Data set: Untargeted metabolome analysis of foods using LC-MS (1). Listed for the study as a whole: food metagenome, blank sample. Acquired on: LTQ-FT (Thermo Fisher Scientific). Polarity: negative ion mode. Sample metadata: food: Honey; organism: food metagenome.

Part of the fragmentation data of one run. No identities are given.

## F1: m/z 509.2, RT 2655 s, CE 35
160.9, 38
185.1, 52
257.3, 43
285.1, 56
287.3, 55
303.1, 82
311.4, 46
329.3, 313
330.3, 39
346.2, 78
347.2, 920
389.3, 141
448.6, 49
449.4, 99
463.5, 119
465.2, 134
473.2, 65
491.3, 999

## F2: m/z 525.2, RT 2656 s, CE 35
183.1, 29
199.1, 22
201.1, 999
243.1, 12
273.2, 44
303.2, 115
319.3, 10
327.1, 32
345.2, 368
362.7, 47
363.3, 541
405.2, 116
435.3, 138
463.5, 12
465.2, 93
489.4, 13
507.3, 369

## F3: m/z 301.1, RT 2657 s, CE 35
155.1, 19
199.0, 999
223.0, 37
240.6, 14
241.2, 107
257.1, 21
265.2, 17
283.1, 22

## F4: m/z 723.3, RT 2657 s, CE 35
283.1, 439
326.3, 356
460.0, 307
473.6, 446
507.2, 321
512.5, 238
516.2, 444
527.5, 320
543.1, 400
545.3, 661
637.5, 432
680.4, 999
681.6, 829
705.1, 695
706.4, 547
707.4, 306
708.6, 237
709.4, 354

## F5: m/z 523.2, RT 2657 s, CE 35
155.1, 37
183.0, 56
199.1, 482
237.0, 89
241.0, 36
271.0, 88
291.2, 55
301.4, 47
314.9, 47
325.1, 64
343.2, 254
361.2, 999
403.3, 391
433.3, 519
462.6, 55
463.4, 72
479.4, 68
505.2, 335

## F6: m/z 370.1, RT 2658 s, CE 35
323.2, 235
324.1, 999

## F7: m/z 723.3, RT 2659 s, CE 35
223.3, 179
361.0, 452
380.2, 122
429.7, 110
479.3, 68
492.1, 110
506.3, 176
514.4, 110
543.3, 999
569.4, 82
573.9, 82
602.3, 114
641.8, 129
660.8, 112
676.0, 78
676.8, 78
679.6, 252
705.3, 550

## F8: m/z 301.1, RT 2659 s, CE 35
155.2, 16
199.1, 999
223.2, 44
241.0, 105
257.1, 12
265.1, 13
283.1, 15

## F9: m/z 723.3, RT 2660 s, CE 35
286.2, 232
341.3, 227
411.1, 230
452.3, 257
481.3, 233
543.5, 356
544.5, 999
545.4, 634
562.3, 347
563.5, 464
614.0, 779
634.3, 328
663.3, 224
665.6, 473
681.5, 569
689.5, 248
702.6, 257
706.9, 971

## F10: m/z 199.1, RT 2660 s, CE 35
137.0, 173
155.0, 999
181.1, 124

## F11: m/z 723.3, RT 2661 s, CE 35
301.1, 121
361.2, 999
385.5, 147
388.4, 183
405.2, 185
493.2, 155
521.3, 183
543.3, 599
561.4, 590
571.6, 224
582.2, 211
632.4, 172
643.4, 237
660.1, 141
679.4, 184
695.6, 126
704.3, 133
705.3, 531

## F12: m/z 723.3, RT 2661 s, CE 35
253.1, 222
285.2, 340
299.3, 233
387.3, 219
518.3, 242
562.2, 245
563.2, 329
586.2, 370
599.4, 205
609.3, 398
634.4, 285
663.4, 303
680.6, 686
681.3, 467
702.9, 851
707.5, 999
708.5, 215
709.4, 522

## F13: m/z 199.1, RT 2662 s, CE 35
137.0, 198
155.0, 999
181.0, 115

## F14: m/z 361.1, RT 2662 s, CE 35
155.0, 93
157.1, 31
161.0, 41
181.2, 38
199.1, 999
200.1, 463
201.1, 812
225.1, 27
270.9, 76
272.0, 122
273.1, 277
301.1, 137
302.2, 231
303.2, 628
331.2, 29
343.2, 52
344.2, 36
345.2, 139

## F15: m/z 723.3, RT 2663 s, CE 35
361.1, 599
385.4, 108
421.5, 252
521.2, 85
543.4, 999
561.3, 242
562.0, 86
597.4, 114
602.2, 153
633.4, 99
635.5, 135
642.2, 142
678.4, 88
679.5, 181
683.1, 168
687.6, 169
692.9, 209
705.3, 80

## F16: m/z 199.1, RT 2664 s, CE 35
137.0, 190
155.0, 999
181.0, 117

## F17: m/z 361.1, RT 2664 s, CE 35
155.1, 93
160.9, 47
181.0, 38
199.1, 972
200.1, 759
201.1, 999
225.1, 32
241.2, 40
242.1, 40
243.1, 43
271.1, 113
272.1, 222
273.0, 276
301.1, 135
302.1, 300
303.2, 713
344.2, 44
345.3, 120

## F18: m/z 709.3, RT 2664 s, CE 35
385.3, 230
386.3, 559
409.0, 119
499.4, 157
503.0, 130
517.1, 133
528.5, 172
529.3, 188
535.2, 110
546.4, 153
547.6, 214
548.5, 999
563.6, 146
663.7, 162
665.4, 299
689.1, 146
690.4, 128
691.3, 479

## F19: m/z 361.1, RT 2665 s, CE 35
155.1, 63
161.0, 29
199.0, 999
223.2, 36
241.1, 45
271.0, 257
301.1, 533
331.1, 18
343.1, 33

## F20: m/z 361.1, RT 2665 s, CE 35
136.9, 31
155.2, 73
160.9, 44
163.1, 30
199.1, 999
200.0, 577
201.1, 987
225.1, 40
241.0, 28
271.0, 133
272.1, 198
273.0, 299
301.1, 141
302.1, 244
303.1, 724
332.8, 28
344.4, 41
345.3, 116

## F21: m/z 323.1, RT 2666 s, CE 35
100.9, 253
113.0, 334
118.9, 91
125.0, 54
142.9, 330
161.0, 999
167.0, 51
179.0, 230
203.0, 136
221.1, 194
233.1, 753
235.1, 101
245.1, 53
263.2, 86
275.1, 49
277.2, 111
279.2, 60
305.2, 520

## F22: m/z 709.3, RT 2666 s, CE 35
385.2, 92
386.2, 999
393.3, 65
503.4, 111
513.6, 59
524.4, 78
547.5, 221
548.3, 969
583.6, 81
591.2, 83
599.4, 90
611.7, 83
619.2, 88
663.2, 111
665.2, 188
689.3, 127
691.6, 141
692.3, 61

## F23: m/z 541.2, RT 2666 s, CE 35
281.3, 270
336.3, 200
343.7, 458
352.3, 464
362.6, 447
380.1, 501
385.9, 224
405.6, 179
448.4, 238
455.1, 438
482.3, 483
489.6, 466
498.2, 548
499.1, 301
501.2, 206
506.1, 433
520.1, 481
524.5, 999

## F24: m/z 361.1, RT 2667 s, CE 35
130.9, 12
155.2, 45
161.0, 38
199.1, 999
223.2, 29
241.1, 36
271.1, 225
301.1, 517
331.0, 16
343.2, 28

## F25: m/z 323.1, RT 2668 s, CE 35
100.9, 153
113.0, 339
119.1, 70
124.9, 47
143.0, 251
161.0, 999
167.0, 42
179.0, 139
203.1, 163
221.0, 136
233.1, 710
235.2, 77
244.9, 46
275.1, 63
277.2, 167
279.0, 48
293.1, 58
305.1, 400

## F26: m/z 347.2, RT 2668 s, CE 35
101.0, 383
112.9, 406
119.0, 41
124.8, 85
129.0, 81
131.0, 48
143.1, 205
159.0, 132
161.0, 744
163.1, 136
179.1, 76
185.1, 118
217.2, 56
257.2, 91
285.2, 90
303.2, 999
311.1, 58
329.2, 909

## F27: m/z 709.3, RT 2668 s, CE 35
229.2, 63
306.4, 44
385.3, 90
386.3, 860
407.1, 29
497.9, 39
517.3, 37
529.5, 94
535.4, 43
537.6, 51
546.3, 43
548.2, 999
619.3, 74
648.9, 96
665.4, 126
689.2, 51
690.7, 75
691.4, 69

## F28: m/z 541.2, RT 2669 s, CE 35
240.7, 153
307.4, 153
359.2, 198
370.1, 207
376.5, 418
378.4, 156
380.2, 181
402.4, 179
405.2, 564
422.0, 660
438.1, 171
480.3, 332
483.6, 159
487.3, 261
498.5, 999
511.9, 410
524.2, 441
525.3, 261

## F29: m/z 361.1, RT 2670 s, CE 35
155.1, 45
161.0, 33
199.1, 999
223.2, 29
241.1, 30
271.1, 205
301.1, 475
331.2, 13
343.3, 32

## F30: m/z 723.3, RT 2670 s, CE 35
382.4, 227
524.6, 201
525.3, 152
542.5, 579
543.2, 999
544.4, 559
548.4, 151
558.3, 209
561.3, 637
583.3, 161
616.2, 246
633.8, 173
651.4, 167
679.2, 290
702.4, 150
703.5, 136
706.5, 209
707.3, 149

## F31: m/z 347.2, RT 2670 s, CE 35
98.9, 35
100.9, 306
113.0, 391
118.9, 84
125.1, 64
128.9, 38
142.9, 216
158.9, 122
161.0, 447
163.0, 42
185.1, 88
227.3, 33
257.3, 98
285.2, 62
301.2, 54
303.2, 999
311.1, 93
329.3, 897

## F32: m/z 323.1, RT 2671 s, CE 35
101.0, 218
113.0, 285
119.0, 39
125.0, 50
130.9, 41
143.0, 218
161.0, 999
178.9, 151
203.0, 137
215.2, 44
221.1, 174
233.1, 674
235.1, 109
263.2, 79
277.1, 89
279.2, 69
293.1, 86
305.2, 464

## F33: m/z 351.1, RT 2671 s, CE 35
111.0, 20
129.0, 160
139.1, 21
173.1, 15
200.0, 11
215.1, 622
221.2, 38
227.2, 159
230.2, 13
233.2, 59
245.1, 999
263.1, 22
277.1, 292
289.0, 17
305.2, 232
307.1, 128
321.2, 246
333.3, 37

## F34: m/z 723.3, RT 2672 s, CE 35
361.1, 289
428.2, 246
451.3, 174
543.2, 765
544.2, 999
561.0, 174
562.1, 548
573.3, 194
585.4, 205
595.1, 172
607.3, 165
615.8, 283
634.4, 450
663.4, 165
664.8, 193
680.7, 508
705.4, 501
706.2, 336

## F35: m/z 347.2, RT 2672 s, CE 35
100.9, 265
113.0, 420
118.9, 111
129.0, 57
131.0, 87
143.0, 146
158.9, 145
161.0, 375
178.9, 39
185.1, 106
211.1, 40
257.0, 59
275.0, 41
285.2, 65
301.2, 38
303.3, 999
311.2, 73
329.3, 845

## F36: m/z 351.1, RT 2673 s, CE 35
111.0, 30
128.9, 122
139.0, 31
153.1, 16
173.1, 17
215.1, 531
221.1, 48
227.2, 140
230.2, 19
233.3, 30
245.2, 999
263.1, 18
277.2, 280
289.2, 18
305.2, 197
307.3, 95
321.1, 237
333.3, 25

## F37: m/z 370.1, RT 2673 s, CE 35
323.2, 200
324.1, 999
326.1, 12
352.2, 11

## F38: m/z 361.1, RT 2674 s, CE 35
155.1, 41
161.0, 41
183.1, 12
199.1, 999
200.1, 63
223.1, 22
241.0, 34
270.9, 285
271.9, 18
301.1, 336
302.2, 28
331.1, 16
343.2, 61

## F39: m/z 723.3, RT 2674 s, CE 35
361.3, 60
369.5, 149
453.1, 101
476.4, 53
498.2, 120
544.3, 999
545.2, 147
562.3, 105
596.7, 33
608.4, 97
620.3, 46
679.5, 42
706.3, 144

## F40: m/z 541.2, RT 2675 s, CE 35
201.2, 231
205.9, 181
237.1, 199
277.1, 265
340.9, 243
343.3, 445
361.2, 386
363.4, 195
368.6, 248
379.3, 234
435.3, 395
437.2, 188
445.4, 289
451.2, 277
498.3, 177
503.2, 313
505.3, 467
523.2, 999

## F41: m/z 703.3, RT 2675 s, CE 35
301.2, 212
351.3, 791
361.1, 999
385.2, 572
509.1, 193
511.5, 211
523.3, 373
541.4, 327
550.1, 272
557.5, 190
565.2, 187
626.4, 619
627.1, 341
656.9, 272
659.4, 395
667.6, 272
671.0, 515
685.2, 969

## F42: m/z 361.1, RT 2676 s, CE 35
155.1, 48
161.0, 54
199.1, 999
200.1, 171
223.1, 25
241.0, 34
271.0, 211
272.2, 38
301.1, 270
302.2, 72
317.2, 12
331.2, 17
343.2, 58

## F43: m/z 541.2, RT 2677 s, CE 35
284.7, 227
341.3, 243
377.2, 330
379.2, 860
407.5, 354
431.4, 199
439.4, 374
443.3, 327
445.3, 922
479.1, 195
481.3, 356
483.5, 265
492.0, 242
495.4, 169
497.3, 999
503.3, 822
523.4, 979
526.4, 301

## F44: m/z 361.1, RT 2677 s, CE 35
112.9, 18
155.0, 17
161.0, 50
199.1, 264
200.1, 279
201.1, 999
242.2, 10
243.2, 48
271.2, 24
272.0, 71
273.0, 94
301.3, 34
302.1, 73
303.2, 120
317.0, 10
344.3, 26
345.3, 66

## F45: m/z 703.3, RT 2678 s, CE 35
283.3, 201
361.3, 813
379.3, 487
385.1, 999
469.8, 352
481.5, 235
540.3, 474
541.3, 273
582.1, 361
613.1, 209
626.6, 679
627.3, 549
643.3, 251
658.4, 409
659.1, 500
662.8, 237
684.6, 305
685.3, 320

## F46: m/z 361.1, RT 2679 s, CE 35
137.0, 11
155.1, 42
161.0, 43
199.0, 999
200.1, 81
223.1, 25
241.2, 35
271.0, 238
272.0, 19
301.1, 308
302.0, 38
331.2, 22
343.1, 54

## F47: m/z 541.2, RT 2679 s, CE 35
201.2, 463
235.3, 202
293.1, 339
335.5, 302
343.4, 381
361.1, 741
379.3, 318
405.1, 183
421.0, 242
450.7, 176
475.2, 200
479.2, 769
481.3, 222
487.2, 258
497.3, 999
503.2, 439
513.3, 352
523.4, 955

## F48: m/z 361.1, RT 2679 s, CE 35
113.0, 16
155.1, 24
156.2, 13
160.9, 52
162.0, 19
183.2, 15
199.1, 330
200.1, 423
201.1, 999
243.1, 32
270.9, 23
272.0, 101
273.1, 52
301.1, 45
302.1, 135
303.2, 113
344.2, 19
345.2, 37

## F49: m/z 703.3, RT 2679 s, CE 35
351.3, 219
361.3, 999
466.9, 198
522.8, 192
539.5, 152
541.3, 433
545.7, 443
566.5, 231
583.3, 227
599.3, 182
613.4, 202
626.8, 824
627.7, 166
640.4, 228
659.6, 167
667.4, 190
681.6, 210
685.0, 462

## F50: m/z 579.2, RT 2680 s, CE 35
271.1, 999
295.2, 12
534.2, 11
561.3, 15

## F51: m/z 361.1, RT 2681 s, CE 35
113.0, 17
139.1, 15
155.1, 23
160.9, 47
183.1, 15
199.1, 220
200.1, 271
201.1, 999
243.2, 36
271.0, 29
272.1, 61
273.1, 73
301.9, 105
303.2, 100
344.2, 12
345.3, 50

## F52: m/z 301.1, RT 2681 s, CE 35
155.1, 20
199.1, 999
223.1, 38
229.1, 15
241.1, 97
255.1, 14
257.0, 54
265.2, 14
283.2, 39
284.0, 12
301.0, 15

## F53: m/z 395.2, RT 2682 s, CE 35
161.0, 79
233.0, 26
263.1, 999
293.1, 22
299.1, 20
307.2, 17
349.3, 243
351.3, 19
376.5, 18
377.2, 21

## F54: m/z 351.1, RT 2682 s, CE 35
111.0, 40
129.0, 164
142.9, 26
173.0, 97
179.0, 30
189.0, 26
215.2, 570
221.1, 59
227.2, 129
233.2, 26
245.2, 999
263.3, 42
277.2, 272
289.2, 39
305.1, 593
307.2, 151
321.2, 318
333.3, 28

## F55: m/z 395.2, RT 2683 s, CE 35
159.0, 14
161.0, 75
233.1, 30
263.2, 999
293.0, 15
305.1, 15
307.3, 25
334.2, 13
349.2, 561
350.9, 32
377.2, 19

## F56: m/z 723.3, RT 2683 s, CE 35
529.8, 429
543.9, 740
544.8, 586
545.5, 872
562.4, 999
563.4, 606
586.6, 860
588.5, 396
621.9, 628
635.3, 406
636.9, 514
679.4, 682
681.3, 847
702.1, 766
705.6, 483
706.3, 602
707.3, 526
716.1, 552

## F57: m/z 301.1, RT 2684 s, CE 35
155.1, 17
185.0, 15
199.1, 999
213.2, 16
223.1, 36
229.1, 36
241.1, 131
255.1, 11
257.1, 86
258.1, 11
265.0, 18
283.2, 35
283.9, 11
301.1, 21

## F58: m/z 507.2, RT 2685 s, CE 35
179.0, 97
183.2, 43
255.2, 368
275.1, 56
283.2, 26
285.2, 42
305.0, 243
309.2, 34
325.2, 46
327.1, 205
345.2, 259
385.3, 73
387.3, 61
417.2, 74
447.2, 82
461.3, 53
463.4, 42
489.2, 999

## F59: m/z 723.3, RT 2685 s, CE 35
213.2, 52
359.5, 76
449.3, 63
489.2, 48
543.4, 999
545.5, 51
557.5, 70
560.5, 195
561.4, 46
630.1, 67
633.1, 123
666.0, 50
678.6, 78
679.5, 53
680.3, 109
700.8, 74
705.4, 346
706.3, 45

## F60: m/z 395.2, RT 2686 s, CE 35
161.1, 56
263.1, 846
288.9, 18
299.1, 23
305.2, 18
307.0, 22
333.2, 25
335.1, 17
341.7, 10
349.2, 999
349.8, 17
351.1, 48
359.3, 23
377.1, 41

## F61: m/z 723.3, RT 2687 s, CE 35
285.1, 238
303.4, 468
400.5, 282
436.1, 281
533.4, 237
544.2, 839
545.3, 443
563.2, 785
574.5, 280
579.4, 398
635.5, 424
663.4, 999
665.3, 447
679.1, 208
681.2, 983
705.2, 221
706.6, 323
707.7, 539

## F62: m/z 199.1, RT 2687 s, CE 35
137.1, 193
155.0, 999
181.1, 133

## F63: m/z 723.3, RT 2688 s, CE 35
295.1, 135
381.3, 175
385.3, 102
447.2, 145
482.4, 121
516.3, 92
542.2, 126
543.5, 999
560.5, 225
561.3, 191
593.3, 196
602.0, 150
619.3, 90
633.2, 458
652.9, 101
677.2, 438
678.4, 370
679.2, 165

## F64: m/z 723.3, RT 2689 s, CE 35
337.2, 300
495.7, 278
503.3, 241
508.4, 308
518.4, 487
527.7, 288
533.1, 398
544.3, 888
562.9, 999
579.5, 634
591.2, 276
604.7, 343
651.1, 279
665.4, 403
680.8, 505
682.3, 330
707.4, 839
709.6, 288

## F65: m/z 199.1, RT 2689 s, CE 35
137.0, 211
155.0, 999
181.1, 125

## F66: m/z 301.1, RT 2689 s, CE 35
155.1, 14
185.1, 13
199.0, 999
213.0, 10
223.1, 17
229.0, 24
241.1, 121
257.0, 80
258.1, 12
283.1, 29
301.1, 29

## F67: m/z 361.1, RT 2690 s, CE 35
155.2, 62
161.0, 38
199.1, 999
223.1, 19
241.2, 26
270.4, 13
271.0, 129
301.2, 270
343.1, 11

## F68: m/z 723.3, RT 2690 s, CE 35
351.2, 103
357.1, 117
408.3, 161
417.4, 140
543.4, 999
562.5, 270
587.0, 116
632.3, 111
633.0, 180
677.1, 190
678.4, 511
679.2, 397
685.0, 105
691.7, 164
692.7, 123
696.5, 108
701.9, 209
705.6, 415

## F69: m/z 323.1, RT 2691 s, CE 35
100.9, 252
112.9, 284
131.0, 45
143.0, 225
155.0, 54
160.9, 999
167.0, 50
178.9, 183
203.1, 98
221.1, 122
233.1, 811
235.1, 88
263.0, 49
275.1, 63
277.1, 222
279.1, 75
293.1, 52
305.2, 408

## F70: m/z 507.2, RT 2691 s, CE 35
143.0, 71
160.9, 77
178.9, 118
183.1, 291
255.2, 218
267.1, 116
283.2, 202
285.1, 121
293.0, 76
305.2, 123
327.1, 777
345.1, 776
385.0, 113
387.1, 95
417.3, 74
445.4, 107
447.3, 115
489.3, 999

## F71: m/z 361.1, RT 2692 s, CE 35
137.1, 13
155.2, 59
161.0, 41
199.1, 999
223.1, 20
241.2, 19
271.1, 144
301.1, 315
331.2, 12
343.2, 19

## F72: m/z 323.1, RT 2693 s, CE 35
100.8, 214
113.0, 293
119.0, 50
125.1, 57
143.0, 332
160.9, 999
179.0, 187
203.1, 91
221.1, 190
233.0, 848
235.2, 101
250.9, 60
263.1, 42
275.2, 43
277.1, 135
279.0, 107
292.9, 38
305.1, 391

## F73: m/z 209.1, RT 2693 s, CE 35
91.0, 403
147.0, 445
163.1, 23
164.9, 999
191.1, 115

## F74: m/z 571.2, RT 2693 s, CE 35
335.4, 317
343.2, 322
344.9, 201
361.1, 407
373.3, 296
391.2, 353
409.3, 999
457.0, 321
481.2, 644
495.1, 309
504.2, 301
511.2, 484
525.3, 398
527.2, 772
529.1, 628
530.7, 266
541.4, 307
553.3, 592
